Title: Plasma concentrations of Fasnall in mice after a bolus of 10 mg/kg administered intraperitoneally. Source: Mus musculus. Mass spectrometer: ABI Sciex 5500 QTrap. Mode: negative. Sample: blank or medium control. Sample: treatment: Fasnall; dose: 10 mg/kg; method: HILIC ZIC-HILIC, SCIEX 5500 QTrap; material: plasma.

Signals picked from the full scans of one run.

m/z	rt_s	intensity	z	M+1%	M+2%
253.217	82	5.6e3	-	-	-
227.202	82	4.3e3	-	-	-
255.230	87	3.4e4	-	-	-
143.108	89	7.6e4	-	-	-
269.249	89	3.7e3	-	-	-
143.108	147	2.0e4	-	-	-
44.998	166	1.8e6	-	-	-
73.030	168	1.4e5	-	-	-
87.009	170	1.1e5	-	-	-
88.052	170	2.3e4	-	-	-
71.014	172	1.4e3	-	-	-
62.033	176	5.8e6	-	-	-
59.014	178	6.1e5	-	-	-
59.015	188	8.1e4	-	-	-
120.012	288	5.2e3	-	-	-
78.960	313	2.2e2	-	-	-
78.960	337	1.2e2	-	-	-
79.957	362	1.2e3	-	-	-
78.960	371	1.8e2	-	-	-
120.012	376	3.0e4	-	-	-
79.957	381	1.7e3	-	-	-
128.035	384	1.8e2	-	-	-
99.009	391	2.4e3	-	-	-
102.056	393	4.8e3	-	-	-
73.033	396	4.9e3	-	-	-
120.012	410	2.6e4	-	-	-
74.007	410	8.0e2	-	-	-
128.035	414	3.1e2	-	-	-
120.012	415	2.2e4	-	-	-
88.040	415	1.6e3	-	-	-
115.004	419	7.2e3	-	-	-
120.012	433	2.1e4	-	-	-
71.014	433	5.5e3	-	-	-
78.960	435	1.2e2	-	-	-
88.040	441	1.6e3	-	-	-
120.012	447	2.1e4	-	-	-
74.007	447	8.6e2	-	-	-
71.014	450	4.4e3	-	-	-
115.004	460	1.1e4	-	-	-
87.009	496	1.5e3	-	-	-
87.009	637	1.9e3	-	-	-
